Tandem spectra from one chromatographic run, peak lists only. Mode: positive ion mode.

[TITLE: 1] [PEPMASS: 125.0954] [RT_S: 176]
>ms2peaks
[78.9962] 181;
[79.0563] 192;
[84.0850] 107;
[91.0527] 152;
[97.0676] 181;
[107.0859] 522;
[108.0892] 186;
[113.0353] 172;
[125.0944] 999

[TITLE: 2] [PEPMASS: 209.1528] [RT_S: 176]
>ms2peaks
[81.0682] 453;
[99.0837] 559;
[108.0256] 486;
[109.0675] 466;
[120.0809] 413;
[122.1309] 426;
[123.0797] 406;
[125.0638] 746;
[125.0971] 453;
[148.9899] 559;
[149.0589] 486;
[150.0985] 626;
[157.1154] 446;
[165.1396] 426;
[169.1207] 613;
[177.0524] 999;
[181.0620] 506;
[191.1422] 666

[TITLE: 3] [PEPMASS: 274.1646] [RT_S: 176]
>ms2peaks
[142.0516] 604;
[153.0970] 433;
[160.0602] 590;
[168.9966] 281;
[187.0820] 323;
[192.9546] 257;
[199.1480] 281;
[203.1092] 380;
[204.0794] 380;
[205.1259] 271;
[211.1026] 285;
[216.0620] 300;
[220.1460] 252;
[239.1490] 266;
[252.1032] 281;
[257.1567] 257;
[259.1595] 342;
[274.1620] 999

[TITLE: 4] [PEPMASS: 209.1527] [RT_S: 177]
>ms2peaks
[99.0797] 607;
[105.0757] 663;
[105.9978] 644;
[122.0957] 542;
[127.1153] 597;
[131.0476] 849;
[133.1016] 999;
[145.0285] 542;
[149.1280] 775;
[151.1145] 672;
[158.1112] 682;
[161.0747] 626;
[162.9193] 551;
[177.0548] 635;
[191.0373] 635;
[192.1492] 644;
[198.0665] 644;
[209.1537] 737

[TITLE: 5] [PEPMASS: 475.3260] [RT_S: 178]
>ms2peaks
[89.0577] 49;
[139.0403] 48;
[175.0903] 47;
[176.0993] 47;
[182.0906] 48;
[183.0711] 54;
[197.0765] 49;
[209.0797] 47;
[221.0567] 66;
[259.0378] 49;
[267.2125] 53;
[287.1342] 63;
[289.1443] 66;
[358.1602] 57;
[460.2811] 57;
[464.6736] 51;
[473.1924] 55;
[475.3243] 999

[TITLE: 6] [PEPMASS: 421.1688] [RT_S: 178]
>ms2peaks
[99.0441] 259;
[137.0613] 213;
[139.0370] 246;
[145.0607] 238;
[167.0708] 233;
[193.0852] 426;
[205.0814] 221;
[206.0865] 221;
[217.0858] 223;
[249.1109] 999;
[250.0715] 271;
[254.0975] 205;
[265.1100] 456;
[268.0830] 408;
[363.1590] 416;
[401.1537] 203;
[404.1008] 396;
[421.1676] 713

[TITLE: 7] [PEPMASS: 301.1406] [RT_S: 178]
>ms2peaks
[108.0835] 224;
[137.0944] 221;
[151.0401] 315;
[160.0822] 228;
[163.0132] 245;
[164.0760] 280;
[179.1144] 221;
[181.0459] 221;
[192.1298] 249;
[212.9900] 228;
[222.1148] 266;
[239.2382] 235;
[241.0867] 235;
[262.1025] 252;
[265.1363] 235;
[275.0557] 235;
[280.1267] 245;
[301.1370] 999

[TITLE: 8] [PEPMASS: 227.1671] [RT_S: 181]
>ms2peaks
[95.0853] 601;
[96.0810] 619;
[100.1138] 601;
[105.0686] 681;
[109.0704] 699;
[123.1017] 593;
[126.0983] 734;
[140.1160] 663;
[141.1156] 619;
[151.0781] 655;
[153.0895] 893;
[173.1396] 663;
[175.1535] 778;
[203.0662] 645;
[208.1035] 619;
[209.1562] 999;
[210.1513] 805;
[213.1671] 628

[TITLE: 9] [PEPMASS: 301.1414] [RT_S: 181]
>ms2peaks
[81.0700] 685;
[99.0461] 914;
[113.0966] 628;
[137.0619] 999;
[143.0849] 609;
[147.0815] 609;
[154.0855] 647;
[185.0590] 637;
[203.0725] 628;
[227.0635] 609;
[254.1148] 780;
[254.1477] 808;
[256.1917] 770;
[260.0372] 723;
[263.2013] 599;
[272.1292] 714;
[283.1730] 875;
[285.1301] 970

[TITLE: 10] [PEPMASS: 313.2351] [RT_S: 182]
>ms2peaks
[83.0891] 240;
[97.0670] 270;
[101.0626] 292;
[123.0445] 207;
[150.0913] 197;
[159.0728] 217;
[165.0708] 260;
[194.0001] 237;
[211.0883] 227;
[221.0497] 230;
[221.1148] 246;
[225.0908] 506;
[225.1266] 204;
[237.1092] 217;
[260.1111] 200;
[295.1311] 207;
[311.1508] 200;
[313.2347] 999

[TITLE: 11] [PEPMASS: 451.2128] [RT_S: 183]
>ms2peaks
[147.0743] 70;
[167.0708] 80;
[182.1551] 59;
[205.0889] 75;
[210.1476] 131;
[211.1547] 56;
[227.1845] 72;
[267.1550] 86;
[336.2253] 78;
[347.1436] 53;
[359.1393] 60;
[378.1428] 65;
[393.2036] 106;
[394.2091] 59;
[435.3299] 128;
[435.5082] 70;
[449.2236] 70;
[451.2157] 999

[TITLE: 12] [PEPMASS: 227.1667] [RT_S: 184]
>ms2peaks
[95.0833] 471;
[99.0439] 594;
[100.1087] 405;
[101.0625] 379;
[109.1003] 942;
[127.0775] 563;
[127.1126] 528;
[133.1006] 630;
[142.0998] 389;
[151.1137] 799;
[153.0857] 528;
[167.1410] 533;
[182.1506] 538;
[186.0746] 384;
[191.1374] 784;
[205.0889] 681;
[209.1538] 999;
[227.1676] 569

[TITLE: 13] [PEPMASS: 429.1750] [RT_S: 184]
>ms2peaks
[133.0484] 481;
[145.0632] 142;
[172.0973] 149;
[179.0512] 197;
[184.0752] 328;
[191.0947] 195;
[201.0923] 142;
[205.0850] 182;
[206.0879] 159;
[219.1008] 247;
[221.1195] 225;
[233.1161] 697;
[234.1265] 197;
[251.1261] 999;
[254.1076] 138;
[389.6686] 140;
[424.0978] 140;
[429.1737] 162

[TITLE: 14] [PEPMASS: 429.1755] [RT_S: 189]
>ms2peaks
[133.0485] 173;
[143.0533] 62;
[173.0576] 67;
[173.0949] 102;
[175.0766] 160;
[179.0568] 128;
[181.0849] 81;
[201.0891] 293;
[206.0913] 110;
[207.1007] 78;
[219.1002] 180;
[221.1137] 118;
[233.1168] 474;
[234.1187] 170;
[249.1116] 142;
[251.1275] 999;
[252.1317] 103;
[253.1333] 62

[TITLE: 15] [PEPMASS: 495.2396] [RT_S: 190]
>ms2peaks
[116.1146] 97;
[133.0903] 93;
[151.0384] 339;
[169.0439] 154;
[172.0967] 148;
[181.0474] 336;
[181.0862] 101;
[185.0838] 91;
[249.1103] 141;
[253.1267] 114;
[265.1047] 102;
[267.1576] 133;
[277.1207] 135;
[307.1118] 193;
[343.0988] 182;
[433.2318] 92;
[493.2516] 93;
[495.2431] 999

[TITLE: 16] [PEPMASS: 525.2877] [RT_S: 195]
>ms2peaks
[125.0593] 96;
[137.0573] 220;
[138.0668] 105;
[151.0395] 119;
[163.0726] 265;
[177.0962] 128;
[181.0479] 999;
[182.0530] 101;
[185.0792] 209;
[199.0593] 164;
[219.1012] 376;
[220.1003] 161;
[249.1115] 140;
[251.1264] 107;
[267.1543] 202;
[327.1583] 161;
[523.3109] 112;
[525.2839] 555

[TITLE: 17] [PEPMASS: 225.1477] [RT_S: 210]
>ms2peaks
[97.0657] 310;
[105.0646] 295;
[109.0645] 300;
[121.0992] 463;
[125.1060] 423;
[137.0961] 561;
[139.1130] 409;
[151.1159] 320;
[163.1098] 532;
[167.1032] 344;
[181.0387] 320;
[191.1033] 315;
[201.0632] 418;
[207.0545] 310;
[207.1373] 625;
[209.1171] 502;
[209.1531] 556;
[225.1442] 999

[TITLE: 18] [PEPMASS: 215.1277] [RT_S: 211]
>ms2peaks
[97.1029] 90;
[116.0738] 97;
[125.0938] 75;
[128.1215] 77;
[156.1079] 74;
[156.1352] 82;
[157.0532] 78;
[163.0718] 77;
[170.1561] 100;
[171.0784] 75;
[174.1500] 74;
[178.1314] 81;
[184.0760] 84;
[187.0549] 77;
[196.1325] 82;
[198.1444] 114;
[199.0741] 100;
[215.1271] 999

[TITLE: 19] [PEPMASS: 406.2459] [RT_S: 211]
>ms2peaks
[95.0499] 409;
[123.0467] 409;
[131.0720] 436;
[133.0863] 651;
[145.0632] 420;
[168.1062] 502;
[179.0666] 558;
[185.1267] 668;
[191.1062] 491;
[199.0219] 458;
[199.1285] 430;
[205.1280] 999;
[215.1164] 447;
[221.0742] 436;
[223.1279] 414;
[225.1455] 712;
[227.1256] 756;
[328.6938] 414

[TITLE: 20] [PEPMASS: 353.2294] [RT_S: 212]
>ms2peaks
[146.1099] 51;
[149.0652] 54;
[159.0802] 55;
[166.0940] 55;
[183.0974] 62;
[203.0612] 57;
[217.1594] 69;
[218.1655] 55;
[240.1556] 60;
[273.1896] 54;
[294.1842] 56;
[335.2221] 146;
[335.2711] 80;
[335.6833] 57;
[336.2272] 75;
[351.1772] 58;
[351.2125] 105;
[353.2277] 999

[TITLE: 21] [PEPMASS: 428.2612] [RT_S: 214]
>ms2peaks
[102.0648] 652;
[124.0809] 630;
[133.0872] 999;
[146.0923] 558;
[177.1092] 833;
[178.1208] 514;
[206.1409] 558;
[230.0527] 536;
[247.1272] 528;
[272.1071] 558;
[296.1858] 615;
[320.1146] 543;
[347.2178] 528;
[377.2620] 528;
[392.2631] 601;
[401.2002] 601;
[411.2928] 652;
[426.2411] 630

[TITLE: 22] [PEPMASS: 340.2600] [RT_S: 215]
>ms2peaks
[155.1086] 359;
[165.1015] 162;
[169.1183] 162;
[208.0981] 177;
[209.1697] 177;
[210.1490] 248;
[213.1801] 403;
[244.1155] 184;
[266.1870] 197;
[276.7233] 408;
[277.2290] 243;
[277.7466] 202;
[322.1394] 162;
[326.2748] 215;
[331.1785] 180;
[331.2459] 206;
[338.1895] 164;
[340.2590] 999

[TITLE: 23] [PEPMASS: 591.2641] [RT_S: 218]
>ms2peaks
[127.0400] 396;
[145.0840] 313;
[163.1100] 336;
[181.1217] 303;
[182.1270] 336;
[185.0799] 999;
[186.0823] 293;
[191.1039] 474;
[195.1036] 240;
[209.1156] 371;
[227.1266] 676;
[245.1393] 464;
[263.1510] 343;
[275.0947] 343;
[347.1662] 255;
[351.2195] 328;
[371.1652] 333;
[588.2741] 242

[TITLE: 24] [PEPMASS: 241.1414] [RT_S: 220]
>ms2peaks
[105.0708] 193;
[107.0835] 185;
[131.0864] 185;
[137.0914] 242;
[145.1009] 333;
[157.0557] 196;
[159.1104] 175;
[165.0989] 177;
[183.1459] 314;
[185.1349] 188;
[198.1115] 177;
[198.2374] 223;
[207.1413] 185;
[208.1008] 201;
[213.0919] 191;
[214.0652] 183;
[223.1325] 293;
[241.1414] 999

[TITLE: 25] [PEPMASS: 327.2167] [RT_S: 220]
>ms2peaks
[95.0471] 690;
[99.0442] 939;
[105.0667] 593;
[107.0863] 605;
[125.0950] 999;
[143.1066] 708;
[163.0785] 424;
[167.1093] 836;
[177.1326] 430;
[211.0809] 466;
[253.1263] 430;
[280.1104] 436;
[283.0929] 424;
[285.2773] 648;
[309.2045] 575;
[309.2391] 509;
[323.1131] 430;
[327.2189] 672

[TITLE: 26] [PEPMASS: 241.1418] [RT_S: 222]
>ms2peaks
[99.0779] 128;
[112.0337] 138;
[112.0729] 136;
[123.1151] 126;
[141.1275] 214;
[149.0896] 151;
[151.1185] 163;
[154.1188] 224;
[165.1347] 130;
[178.1581] 145;
[182.1243] 168;
[195.1446] 128;
[204.1080] 130;
[218.0951] 128;
[222.1504] 354;
[228.0894] 142;
[236.0848] 130;
[241.1416] 999

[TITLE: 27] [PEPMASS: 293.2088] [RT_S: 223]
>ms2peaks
[85.0284] 999;
[89.0568] 436;
[97.0658] 392;
[110.9819] 403;
[115.0373] 502;
[127.1090] 442;
[133.0481] 602;
[149.0289] 447;
[150.0889] 442;
[152.1148] 442;
[165.0729] 409;
[167.1360] 397;
[179.0694] 519;
[247.1252] 381;
[257.1442] 536;
[259.1278] 386;
[276.1339] 409;
[277.1074] 491

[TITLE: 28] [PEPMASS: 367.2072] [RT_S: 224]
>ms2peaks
[95.0471] 289;
[109.1152] 228;
[137.0618] 230;
[177.1086] 302;
[181.0860] 249;
[187.0793] 207;
[203.0866] 196;
[209.1344] 239;
[234.1519] 212;
[249.1040] 201;
[265.1346] 199;
[322.2165] 196;
[337.6601] 193;
[349.1997] 215;
[351.2420] 284;
[363.1740] 199;
[365.1946] 999;
[367.2101] 967

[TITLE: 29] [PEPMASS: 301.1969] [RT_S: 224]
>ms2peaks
[95.0577] 368;
[107.0855] 299;
[123.0783] 412;
[132.0976] 277;
[137.0613] 569;
[155.1043] 620;
[181.0702] 288;
[188.0938] 430;
[193.0264] 295;
[199.1564] 310;
[227.1343] 328;
[256.1907] 281;
[258.1985] 962;
[265.1453] 412;
[281.0992] 321;
[289.0847] 295;
[299.1879] 401;
[301.1967] 999

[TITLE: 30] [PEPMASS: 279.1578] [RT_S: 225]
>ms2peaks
[99.0422] 76;
[107.0485] 103;
[128.0608] 81;
[146.0562] 81;
[149.0231] 999;
[149.0701] 79;
[151.0744] 76;
[151.1096] 84;
[164.0503] 79;
[192.0941] 76;
[205.0847] 106;
[206.0902] 123;
[210.1102] 82;
[214.1532] 95;
[232.1666] 134;
[262.1447] 123;
[263.1396] 148;
[279.1566] 187

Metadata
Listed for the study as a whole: Homo sapiens, environmental samples
Instrument: maXis
Preparation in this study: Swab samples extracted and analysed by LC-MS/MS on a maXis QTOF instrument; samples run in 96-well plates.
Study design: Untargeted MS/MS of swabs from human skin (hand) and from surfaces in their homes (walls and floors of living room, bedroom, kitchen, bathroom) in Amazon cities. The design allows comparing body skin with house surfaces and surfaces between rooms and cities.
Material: house wall surface
Dataset: Amazon skin and environmental samples
MassIVE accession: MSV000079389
